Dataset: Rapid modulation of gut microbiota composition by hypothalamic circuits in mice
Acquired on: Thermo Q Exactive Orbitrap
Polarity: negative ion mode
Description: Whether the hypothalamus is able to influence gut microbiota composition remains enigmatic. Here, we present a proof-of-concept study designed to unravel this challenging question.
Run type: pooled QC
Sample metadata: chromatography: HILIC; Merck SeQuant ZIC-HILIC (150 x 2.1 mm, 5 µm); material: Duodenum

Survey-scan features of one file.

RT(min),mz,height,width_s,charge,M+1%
1.39,161.0830,4.1e5,16,-,-
1.39,283.1549,3.8e5,10,-,-
1.39,100.9347,2.9e5,23,-,-
1.39,94.0055,2.7e5,10,-,-
1.39,165.0315,1.6e5,19,-,-
1.45,405.2647,7.0e5,10,-,-
1.45,195.0340,6.5e5,13,-,-
1.45,235.0649,5.0e5,20,-,-
1.45,389.2548,4.8e5,16,-,-
1.45,161.0466,4.1e5,20,-,-
1.45,467.2994,3.8e5,16,-,-
1.45,214.1090,3.7e5,16,-,-
1.45,173.0829,3.3e5,16,-,-
1.45,134.8959,2.7e5,39,-,-
1.45,156.0677,2.6e5,23,-,-
1.45,151.0272,1.2e5,127,-,-
1.45,209.0494,1.2e5,20,-,-
1.45,125.0009,1.1e5,13,-,-
1.45,136.8929,8.7e4,36,-,-
1.50,277.1225,7.9e5,13,-,-
1.50,204.0671,7.8e5,10,-,-
1.50,176.0395,7.3e5,20,-,-
1.50,144.0677,6.1e5,13,-,-
1.50,96.9611,5.9e5,10,-,-
1.50,159.0673,4.6e5,23,-,-
1.50,96.0099,3.9e5,16,-,-
1.50,183.0054,3.9e5,16,-,-
1.50,173.0465,3.4e5,30,-,-
1.50,142.0521,3.4e5,13,-,-
1.50,403.2352,3.1e5,13,-,-
1.50,157.0517,3.0e5,26,-,-
1.50,93.0101,2.8e5,20,-,-
1.50,188.0936,2.8e5,13,-,-
1.50,91.9910,2.3e5,23,-,-
1.50,243.1238,2.2e5,10,-,-
1.50,251.0595,2.0e5,36,-,-
1.50,171.0673,1.7e5,13,-,-
1.50,116.9085,1.5e5,16,-,-
1.50,110.0009,1.4e5,26,-,-
1.50,163.0413,1.4e5,16,-,-
1.50,160.8981,1.1e5,16,-,-
1.50,301.1657,1.1e5,13,-,-
1.50,299.1498,7.3e4,23,-,-
1.56,393.1945,3.5e5,13,-,-
1.56,175.0621,3.2e5,16,-,-
1.56,443.2573,3.2e5,13,-,-
1.56,416.2118,2.9e5,10,-,-
1.56,256.0132,1.0e5,20,-,-
1.56,84.9912,4.7e4,16,-,-
1.56,122.0260,4.4e4,40,-,-
1.61,363.0182,7.9e5,16,-,-
1.61,188.9505,5.1e5,23,-,-
1.61,353.0338,2.5e5,13,-,-
1.61,340.2241,9.8e4,16,-,-
1.61,347.1862,8.6e4,30,-,-
1.61,397.2240,6.7e4,20,-,-
1.61,89.0117,6.3e4,13,-,-
1.67,236.0053,7.1e5,20,-,-
1.67,260.0232,5.6e5,13,-,-
1.67,261.0072,4.8e5,10,-,-
1.67,91.0017,4.7e5,20,-,-
1.67,401.2188,4.4e5,23,-,-
1.67,469.2805,2.1e5,16,-,-
1.67,413.2182,2.0e5,13,-,-
1.67,311.0232,1.8e5,20,-,-
1.67,423.2753,1.3e5,43,-,-
1.67,471.2422,1.0e5,13,-,-
1.67,243.9680,9.1e4,36,-,-
1.67,346.1336,7.6e4,13,-,-
1.67,79.9553,6.4e4,49,-,-
1.72,426.1956,6.3e5,13,-,-
1.72,385.1868,4.8e5,13,-,-
1.72,137.0368,4.1e5,13,-,-
1.72,89.0033,2.7e5,26,-,-
1.72,174.0782,1.7e5,20,-,-
1.72,91.0104,6.3e4,43,-,-
1.72,204.0535,4.8e4,13,-,-
1.78,133.0519,5.8e5,16,-,-
1.78,188.0936,5.7e5,13,-,-
1.78,380.1595,5.3e5,10,-,-
1.78,71.0140,4.8e5,16,-,-
1.78,187.0256,4.3e5,13,-,-
1.78,379.2128,2.7e5,20,-,-
1.78,275.0233,2.3e5,20,-,-
1.78,84.0096,2.2e5,20,-,-
1.78,377.1977,2.0e5,26,-,-
1.78,465.3219,1.6e5,16,-,-
1.78,303.0833,1.5e5,39,-,-
1.78,189.0778,1.3e5,13,-,-
1.78,230.1035,1.3e5,29,-,-
1.78,279.0001,7.8e4,13,-,-
1.83,159.0309,6.1e5,16,-,-
1.83,374.1394,4.2e5,13,-,-
1.83,275.0349,3.5e5,16,-,-
1.83,492.2784,1.7e5,13,-,-
1.83,73.0286,1.7e5,20,-,-
1.83,321.0824,8.9e4,23,-,-
1.83,72.9932,6.9e4,62,-,-
1.83,387.1688,5.6e4,43,-,-
1.88,413.1821,7.2e5,13,-,-
1.88,269.0246,5.8e5,10,-,-
1.88,389.0913,4.9e5,13,-,-
1.88,169.0517,4.7e5,33,-,-
1.88,366.1020,4.6e5,13,-,-
1.88,480.2792,3.8e5,13,1,48
1.88,629.3352,3.8e5,13,-,-
1.88,527.2676,3.0e5,16,-,-
1.88,317.0338,2.9e5,13,-,-
1.88,80.9656,2.7e5,20,-,-
1.88,418.2271,1.7e5,26,-,-
1.88,160.8430,1.6e5,13,-,-
1.88,162.8403,1.6e5,20,-,-
1.88,75.0088,1.3e5,29,-,-
1.88,228.0880,1.2e5,13,-,-
1.88,213.0413,1.1e5,20,-,-
1.88,216.0881,1.0e5,16,-,-
1.88,246.0440,5.2e4,16,-,-
1.94,360.1489,5.9e5,20,-,-
1.94,180.8799,4.8e5,13,-,-
1.94,259.0224,3.6e5,23,-,-
1.94,416.2116,2.3e5,16,-,-
1.94,362.1643,2.0e5,23,-,-
1.94,437.1817,1.8e5,10,-,-
1.94,476.2474,1.7e5,20,-,-
1.94,516.2783,1.6e5,29,-,-
1.94,392.2114,7.8e4,20,-,-
1.94,411.2028,7.8e4,29,-,-
1.94,344.1541,7.0e4,16,-,-
1.99,227.1042,4.9e5,10,-,-
1.99,401.2182,2.8e5,23,-,-
1.99,165.0428,1.5e5,30,-,-
1.99,109.0420,6.1e4,95,-,-
1.99,386.1653,5.3e4,20,-,-
2.05,91.0015,5.6e5,56,-,-
2.05,235.0651,4.4e5,13,-,-
2.05,60.2542,4.0e5,10,-,-
2.05,291.0356,4.0e5,16,-,-
2.05,151.0445,3.3e5,13,-,-
2.05,157.0153,3.2e5,16,-,-
2.05,366.9401,2.5e5,13,-,-
2.05,143.0361,2.4e5,16,-,-
2.05,247.0759,2.2e5,13,-,-
2.05,90.9815,1.5e5,101,-,-
2.05,88.9881,7.4e4,39,-,-
2.05,259.0047,6.1e4,23,-,-
2.10,124.9894,8.1e5,13,-,-
2.10,290.0516,7.9e5,10,-,-
2.10,83.0143,4.6e5,13,-,-
2.10,155.8754,3.2e5,23,-,-
2.10,100.0131,3.1e5,16,-,-
2.10,478.3172,3.1e5,16,-,-
2.10,101.0255,2.7e5,26,-,-
2.10,300.9522,2.6e5,10,-,-
2.10,368.9372,2.0e5,13,-,-
2.10,383.1715,1.9e5,20,-,-
2.10,287.0025,1.9e5,13,-,-
2.10,74.0249,1.8e5,10,-,-
2.10,525.2521,1.7e5,13,-,-
2.10,378.1598,1.5e5,13,-,-
2.10,84.9924,1.5e5,20,-,-
2.10,531.2989,1.4e5,30,-,-
2.10,157.8732,1.2e5,26,-,-
2.10,90.0310,7.5e4,33,-,-
2.16,305.0701,7.0e5,13,1,13
2.16,865.5058,5.6e5,13,1,65
2.16,532.2439,5.4e5,16,-,-
2.16,631.3505,4.1e5,20,1,36
2.16,151.9999,4.3e4,46,-,-
2.21,133.0519,8.0e5,20,-,-
2.21,224.0569,5.6e5,10,-,-
2.21,272.1250,5.6e5,10,-,-
2.21,464.3016,4.3e5,16,-,-
2.21,277.0863,2.1e5,10,-,-
2.21,117.0570,1.4e5,46,-,-
2.21,841.5060,9.8e4,16,-,-
2.21,175.0620,9.0e4,39,-,-
2.21,191.9948,7.8e4,121,-,-
2.21,73.9708,7.7e4,150,-,-
2.21,131.0726,6.3e4,59,-,-
2.27,491.2284,6.2e5,13,-,-
2.27,349.0027,5.1e5,13,-,-
2.27,376.1437,4.7e5,16,1,20
2.27,203.9978,3.1e5,13,-,-
2.27,182.9980,2.8e5,30,-,-
2.27,330.1674,2.3e5,16,-,-
2.27,442.1907,1.6e5,13,-,-
2.27,174.0602,1.4e5,10,-,-
2.27,209.0131,1.1e5,13,-,-
2.27,515.3048,1.1e5,29,-,-
2.27,374.1644,1.0e5,23,-,-
2.27,427.2340,9.6e4,23,-,-
2.27,645.3289,9.3e4,16,-,-
2.27,223.0464,6.6e4,43,-,-
2.27,182.9230,6.3e4,108,-,-
2.27,190.0552,5.7e4,23,-,-
2.27,136.0529,5.2e4,23,-,-
2.27,187.0261,4.5e4,13,-,-
2.27,228.9027,4.2e4,33,-,-
2.32,229.1196,4.3e5,10,-,-
2.32,253.0176,3.9e5,13,-,-
